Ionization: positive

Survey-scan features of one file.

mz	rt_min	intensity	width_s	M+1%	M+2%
385.283	12.96	3.4e1	10	-	-
112.517	12.96	2.5e1	12	-	-
100.010	12.96	1.7e1	6	-	-
408.364	12.97	4.3e1	3	-	-
580.317	12.98	4.6e1	5	48	-
511.342	12.98	2.9e1	5	-	-
563.195	12.98	2.8e1	3	-	-
334.311	12.98	2.7e1	6	-	-
812.451	13.01	8.5e1	6	-	-
719.361	13.01	5.0e1	3	-	-
694.461	13.01	3.3e1	5	-	-
719.850	13.01	3.2e1	4	-	-
336.273	13.01	2.6e1	6	-	-
113.964	13.01	2.5e1	4	-	-
931.427	13.01	1.8e1	3	-	-
693.440	13.01	8.6e1	4	-	-
550.407	13.01	7.8e1	7	-	-
588.353	13.01	6.9e1	4	-	-
901.467	13.01	6.8e1	4	81	40
271.087	13.01	5.5e1	4	-	-
464.208	13.01	4.3e1	6	-	-
926.406	13.01	3.9e1	6	90	-
902.966	13.01	3.6e1	6	75	-
904.531	13.01	3.0e1	4	-	-
497.311	13.01	2.7e1	4	-	-
622.362	13.02	5.0e1	7	40	-
466.715	13.02	4.7e1	4	58	-
273.076	13.02	2.7e1	6	-	-
141.954	13.02	2.5e1	5	-	-
473.154	13.03	1.6e1	4	-	-
319.285	13.05	1.7e1	8	-	-
184.985	13.07	4.3e1	24	-	-
140.996	13.07	2.5e1	6	-	-
243.889	13.07	2.3e1	7	-	-
241.875	13.08	1.6e1	5	-	-
466.722	13.10	3.8e1	8	-	-
713.460	13.10	3.4e1	5	-	-
742.470	13.10	2.5e1	5	-	-
900.456	13.10	1.9e1	3	-	-
693.443	13.11	6.8e1	5	56	15
545.375	13.11	6.2e1	6	-	-
271.189	13.11	5.2e1	6	-	-
929.429	13.11	3.0e1	10	-	-
1029.361	13.11	1.9e1	7	-	-
467.707	13.11	1.9e1	6	-	-
901.969	13.12	5.6e1	5	101	-
464.213	13.12	5.3e1	5	-	-
335.146	13.12	3.9e1	4	-	-
926.417	13.12	3.6e1	4	-	-
533.400	13.12	3.4e1	3	-	-
975.430	13.12	2.7e1	8	-	-
743.464	13.12	1.9e1	3	-	-
812.445	13.12	5.6e1	5	65	36
363.315	13.12	2.1e1	7	-	-
928.422	13.15	1.7e1	5	-	-
546.381	13.17	2.9e1	6	-	-
113.964	13.17	2.6e1	21	-	-
101.070	13.17	2.2e1	6	-	-
241.888	13.17	1.6e1	4	-	-
353.267	13.17	8.2e1	7	-	-
184.983	13.18	4.3e1	7	-	-
140.989	13.18	3.4e1	5	-	-
682.337	13.18	3.1e1	5	-	-
570.441	13.18	2.4e1	8	-	-
243.887	13.19	3.1e1	4	-	-
526.431	13.19	2.8e1	6	-	-
489.158	13.20	3.5e1	10	-	-
243.881	13.21	2.4e1	8	-	-
145.952	13.21	1.9e1	3	-	-
263.238	13.22	9.0e1	6	-	-
115.965	13.22	2.9e1	14	-	-
463.202	13.22	1.8e1	9	-	-
423.097	13.23	1.9e1	3	-	-
223.985	13.23	1.8e1	14	-	-
418.243	13.23	6.7e1	10	-	-
339.285	13.23	2.5e1	4	-	-
141.957	13.23	2.1e1	4	-	-
457.229	13.24	8.4e1	12	-	-
870.478	13.24	5.3e1	3	-	-
458.226	13.24	2.5e1	10	-	-
409.091	13.24	1.9e1	7	-	-
418.236	13.25	5.1e1	8	-	-
245.227	13.25	2.9e1	6	-	-
925.414	13.25	2.5e1	7	-	-
493.163	13.26	4.7e1	10	-	-
158.959	13.26	2.1e1	6	-	-
442.343	13.26	1.7e1	7	-	-
173.021	13.26	1.7e1	11	-	-
526.423	13.27	3.7e1	4	-	-
157.999	13.27	1.6e1	4	-	-
245.219	13.29	1.7e1	4	-	-
143.960	13.31	5.3e1	63	-	-
140.995	13.31	3.4e1	18	-	-
112.516	13.31	2.6e1	24	-	-
182.963	13.36	2.7e1	4	-	-
184.984	13.37	4.7e1	4	-	-
487.349	13.38	3.9e1	6	-	-
491.165	13.39	5.1e1	4	-	-
482.399	13.39	2.3e1	6	-	-
436.252	13.39	1.7e1	5	-	-
545.376	13.39	1.6e1	6	-	-
111.519	13.40	4.5e1	35	-	-
145.954	13.40	1.8e1	11	-	-
139.987	13.41	7.0e1	55	-	-
261.220	13.42	2.4e1	5	-	-
100.010	13.42	2.0e1	5	-	-
186.975	13.44	2.5e1	6	-	-
531.252	13.44	2.4e1	3	-	-
158.962	13.45	2.6e1	8	-	-
115.967	13.46	2.5e1	5	-	-
101.071	13.47	2.0e1	12	-	-
565.188	13.47	1.9e1	5	-	-
524.363	13.48	3.1e1	3	-	-
943.517	13.48	1.6e1	6	-	-
290.610	13.49	7.4e1	4	45	-
304.973	13.49	4.4e1	3	-	-
533.371	13.49	1.8e1	4	-	-
537.183	13.50	5.5e1	8	33	-
918.502	13.50	4.4e1	16	-	-
1505.691	13.50	3.7e1	8	-	-
988.512	13.50	3.4e1	3	-	-
532.353	13.50	3.1e1	2	-	-
339.284	13.50	2.1e1	2	-	-
509.284	13.51	7.3e1	5	-	-
511.722	13.51	5.8e1	5	-	-
464.210	13.51	2.1e1	3	-	-
526.422	13.51	2.0e1	6	-	-
779.310	13.51	1.8e1	7	-	-
473.264	13.52	8.3e1	3	34	-
991.534	13.52	7.3e1	4	-	-
271.091	13.52	6.9e1	6	-	-
578.186	13.52	6.0e1	14	-	-
538.191	13.52	4.4e1	9	-	-
918.512	13.52	3.9e1	8	-	-
992.525	13.52	3.4e1	9	39	-
1501.714	13.52	1.8e1	3	-	-
987.503	13.53	8.6e1	7	48	-
528.324	13.53	7.0e1	8	-	-
270.596	13.53	4.5e1	9	-	-
780.315	13.53	3.0e1	8	70	-
1503.697	13.54	5.5e1	8	-	-
693.198	13.54	1.8e1	4	-	-
540.184	13.55	8.9e1	11	-	-
711.193	13.55	8.5e1	9	-	-
291.607	13.55	4.5e1	10	-	-
300.979	13.55	3.9e1	8	-	-
780.302	13.55	3.0e1	5	81	-
781.800	13.55	2.4e1	5	-	-
917.505	13.56	8.8e1	10	-	-
512.216	13.56	5.9e1	8	63	-
1019.442	13.56	4.5e1	7	-	-
1121.375	13.56	2.9e1	5	-	-
271.593	13.56	2.5e1	11	-	-
110.017	13.56	2.5e1	34	-	-
947.507	13.56	9.0e1	9	49	-
336.320	13.56	5.3e1	8	-	-
536.187	13.56	4.8e1	16	-	-
713.193	13.56	4.4e1	6	-	-
531.251	13.56	2.5e1	8	-	-
543.172	13.56	2.0e1	4	-	-
269.092	13.56	2.0e1	10	-	-
290.608	13.57	8.3e1	10	-	-
888.520	13.57	7.2e1	9	-	-
512.726	13.57	2.9e1	4	-	-
705.330	13.57	2.8e1	5	-	-
485.262	13.57	1.7e1	5	-	-
313.260	13.58	6.6e1	5	-	-
1504.683	13.58	3.6e1	4	-	-
464.203	13.58	3.1e1	8	-	-
580.196	13.58	2.8e1	5	-	-
615.396	13.58	2.7e1	6	-	-
712.195	13.58	2.5e1	4	-	-
304.975	13.59	6.1e1	5	-	-
633.400	13.59	3.9e1	6	-	-
705.343	13.59	3.9e1	6	72	-
579.179	13.59	2.3e1	6	-	-
685.116	13.59	2.1e1	8	-	-
640.114	13.59	1.9e1	10	-	-
916.554	13.59	1.8e1	5	-	-
506.253	13.60	7.5e1	12	23	-
304.968	13.60	6.2e1	9	-	-
509.277	13.60	4.8e1	5	-	-
1025.415	13.60	1.7e1	4	-	-
540.686	13.60	1.6e1	6	-	-
271.095	13.61	7.2e1	5	-	-
536.177	13.61	4.7e1	7	-	-
482.407	13.61	1.9e1	3	-	-
466.410	13.61	1.7e1	4	-	-
117.960	13.61	1.7e1	3	-	-
974.425	13.62	2.0e1	8	85	-
339.281	13.63	2.1e1	5	-	-
115.969	13.63	1.7e1	4	-	-
673.420	13.64	3.0e1	9	-	-
512.225	13.64	2.6e1	4	-	-
101.070	13.66	2.0e1	6	-	-
534.281	13.67	3.2e1	5	-	-
639.115	13.67	2.2e1	4	-	-
100.012	13.67	1.7e1	17	-	-
115.965	13.69	3.4e1	21	-	-
633.407	13.69	3.0e1	4	-	-
182.965	13.69	2.8e1	6	-	-
615.393	13.69	2.5e1	3	-	-
834.599	13.71	1.6e1	5	-	-
888.540	13.72	2.8e1	5	-	-
489.177	13.72	1.7e1	6	-	-
141.986	13.73	3.3e1	3	-	-
277.215	13.74	5.1e1	3	-	-
457.231	13.74	2.9e1	9	-	-
263.236	13.75	5.9e1	7	-	-
607.246	13.77	5.6e1	5	-	-
184.984	13.77	4.4e1	3	-	-
277.212	13.77	3.9e1	3	-	-
165.989	13.77	1.6e1	5	-	-
482.322	13.78	2.8e1	4	-	-
545.372	13.78	4.8e1	5	-	-
141.982	13.78	4.7e1	13	-	-
563.388	13.78	2.8e1	6	-	-
113.013	13.78	2.5e1	4	-	-
142.992	13.78	1.6e1	5	-	-
545.382	13.79	5.9e1	5	-	-
742.446	13.79	2.3e1	3	-	-
399.300	13.79	2.2e1	6	-	-
245.230	13.79	1.7e1	4	-	-
790.564	13.79	1.6e1	8	-	-
457.223	13.80	3.2e1	3	-	-
790.580	13.80	1.9e1	10	-	-
599.406	13.83	2.1e1	7	-	-
747.430	13.83	2.0e1	6	-	-
468.372	13.84	1.8e1	4	-	-
742.467	13.85	2.9e1	4	-	-
517.371	13.85	2.2e1	3	-	-
781.349	13.85	2.0e1	6	-	-
452.387	13.86	3.9e1	5	-	-
280.265	13.86	2.0e1	5	-	-
143.960	13.87	5.5e1	18	-	-
545.372	13.87	3.6e1	4	-	-
424.354	13.87	1.9e1	4	-	-
110.021	13.87	1.7e1	5	-	-
186.977	13.88	3.3e1	6	-	-
364.335	13.89	2.9e1	7	-	-
482.408	13.89	1.9e1	6	-	-
363.304	13.89	1.9e1	6	-	-
385.282	13.90	2.4e1	5	-	-
158.965	13.90	1.9e1	4	-	-
241.888	13.90	1.7e1	3	-	-
113.014	13.91	3.4e1	34	-	-
140.997	13.92	4.2e1	22	-	-
139.988	13.94	8.6e1	46	-	-
600.421	13.94	2.0e1	2	-	-
184.987	13.95	7.1e1	28	-	-
143.958	13.95	4.8e1	6	-	-
112.515	13.99	3.5e1	9	-	-
599.396	14.00	7.6e1	3	-	-
100.013	14.00	1.9e1	4	-	-
165.987	14.00	1.9e1	22	-	-
616.411	14.00	5.7e1	3	-	-
617.409	14.00	5.7e1	3	-	-
615.398	14.00	4.3e1	5	-	-
634.411	14.00	2.6e1	4	-	-
491.161	14.00	2.5e1	10	-	-
337.277	14.01	6.8e1	5	-	-
383.258	14.01	2.2e1	6	-	-
143.961	14.02	6.2e1	10	-	-
115.965	14.02	2.8e1	19	-	-
550.382	14.03	3.7e1	6	-	-
617.414	14.04	5.4e1	7	-	-
113.017	14.04	2.9e1	4	-	-
223.984	14.04	2.2e1	4	-	-
834.609	14.04	1.8e1	4	-	-
435.248	14.05	3.2e1	4	-	-
790.581	14.05	1.6e1	5	-	-
186.979	14.06	3.8e1	14	-	-
243.886	14.07	4.6e1	10	-	-
223.989	14.09	2.5e1	5	-	-
457.222	14.09	1.7e1	4	-	-
355.282	14.10	7.1e1	5	-	-
140.993	14.10	4.5e1	7	-	-
142.989	14.10	2.0e1	5	-	-
411.196	14.10	1.8e1	4	-	-
110.018	14.10	1.8e1	18	-	-
397.375	14.14	3.3e1	8	-	-
281.242	14.16	3.7e1	4	-	-
746.553	14.16	2.2e1	15	-	-
374.298	14.16	5.4e1	4	-	-
101.070	14.16	2.9e1	11	-	-
333.148	14.17	8.0e1	3	-	-
235.166	14.17	4.3e1	6	-	-
339.142	14.17	3.4e1	4	-	-
209.153	14.17	1.9e1	3	-	-
610.358	14.18	6.2e1	5	52	-
338.152	14.18	5.2e1	4	-	-
123.116	14.18	3.1e1	4	-	-
702.527	14.18	2.4e1	3	-	-
320.263	14.18	2.3e1	3	-	-
602.425	14.18	2.1e1	3	-	-
100.011	14.18	1.8e1	7	-	-
332.145	14.19	4.8e1	5	-	-
618.409	14.19	3.2e1	6	-	-
109.099	14.19	3.1e1	4	-	-
435.071	14.19	2.7e1	4	-	-
616.411	14.20	6.6e1	2	-	-
658.503	14.20	2.0e1	5	-	-
284.905	14.22	1.8e1	5	-	-
165.990	14.22	1.6e1	9	-	-
691.388	14.22	2.4e1	4	-	-
806.383	14.23	7.2e1	4	54	-
738.413	14.23	6.8e1	6	-	-
867.314	14.23	5.1e1	8	-	-
765.383	14.23	4.8e1	4	-	-
1443.893	14.23	4.4e1	3	-	-
726.398	14.23	3.6e1	3	-	-
1097.629	14.23	2.0e1	5	-	-
741.912	14.24	7.5e1	6	-	-
764.374	14.24	5.5e1	8	-	-
798.520	14.24	2.8e1	4	-	-
1421.904	14.24	1.7e1	4	-	-
273.079	14.25	5.5e1	6	-	-
386.188	14.25	4.8e1	8	-	-
867.290	14.25	4.4e1	6	72	-
869.309	14.25	3.9e1	9	-	-
145.954	14.25	1.9e1	4	-	-
720.443	14.26	2.3e1	4	-	-
784.555	14.26	1.6e1	3	-	-
730.487	14.27	8.7e1	4	-	-
814.394	14.27	6.8e1	5	-	-
738.907	14.27	4.7e1	6	-	-
744.514	14.27	4.4e1	6	-	-
766.381	14.27	2.7e1	5	-	-
799.530	14.27	2.5e1	4	-	-
1444.897	14.27	4.7e1	5	-	-
1097.157	14.27	4.6e1	4	-	-
1438.927	14.27	2.7e1	5	-	-
870.305	14.27	2.6e1	5	-	-
587.342	14.27	2.5e1	6	-	-
489.354	14.27	2.5e1	4	-	-
732.440	14.27	2.3e1	4	-	-
1422.910	14.27	2.1e1	4	-	-
665.404	14.27	1.8e1	5	-	-
803.341	14.27	1.8e1	6	-	-
707.386	14.28	5.2e1	6	-	-
649.388	14.28	4.9e1	11	-	-
816.367	14.28	4.2e1	5	51	-
702.441	14.28	3.2e1	5	-	-
425.277	14.28	2.9e1	4	-	-
771.343	14.28	2.2e1	3	-	-
1579.747	14.28	1.7e1	3	-	-
551.415	14.29	8.3e1	10	-	-
806.371	14.29	6.2e1	6	-	-
750.419	14.29	4.4e1	7	-	-
261.221	14.29	3.1e1	4	-	-
254.087	14.29	3.0e1	7	-	-
1146.684	14.29	1.9e1	4	-	-
433.234	14.30	8.5e1	8	-	-
513.387	14.30	4.8e1	10	-	-
143.963	14.30	4.6e1	10	-	-
816.386	14.30	4.3e1	8	-	-
1477.845	14.30	3.0e1	4	-	-
434.252	14.30	3.0e1	5	-	-
338.276	14.30	2.5e1	7	-	-
1479.834	14.30	2.4e1	5	-	-
353.268	14.31	7.9e1	5	29	-
765.373	14.31	4.7e1	4	-	-
365.244	14.31	4.4e1	3	-	-
631.387	14.31	3.6e1	7	-	-
243.883	14.31	2.8e1	8	-	-
279.226	14.31	2.5e1	3	-	-
514.397	14.31	2.2e1	5	-	-
673.413	14.32	8.9e1	6	-	-
573.386	14.32	8.4e1	4	39	-
355.279	14.32	7.4e1	4	-	-
619.425	14.32	5.6e1	7	-	-
337.148	14.32	2.4e1	4	-	-
636.406	14.32	2.0e1	5	-	-
356.288	14.32	1.7e1	5	-	-
167.106	14.33	5.0e1	6	-	-
245.227	14.33	4.3e1	5	-	-
561.323	14.33	3.0e1	7	-	-
655.396	14.33	3.0e1	5	-	-
395.258	14.33	1.8e1	4	-	-
317.212	14.33	5.2e1	5	25	-
140.994	14.33	4.6e1	10	-	-
649.405	14.33	4.0e1	5	-	-
233.150	14.33	2.6e1	4	-	-
291.195	14.33	2.5e1	7	-	-
115.961	14.33	1.8e1	2	-	-
383.254	14.34	6.9e1	4	-	-
597.387	14.34	5.8e1	6	-	-
101.068	14.34	2.6e1	6	-	-
625.818	14.34	2.3e1	6	-	-
143.959	14.35	5.9e1	5	-	-
1249.620	14.35	2.3e1	5	-	-
626.309	14.35	2.0e1	5	-	-
409.273	14.35	1.7e1	5	-	-
573.394	14.36	8.1e1	5	-	-
184.986	14.36	7.1e1	9	-	-
635.421	14.36	4.7e1	5	-	-
365.239	14.36	2.8e1	4	-	-
526.427	14.36	2.6e1	7	-	-
142.985	14.36	1.9e1	3	-	-
100.011	14.36	1.6e1	3	-	-
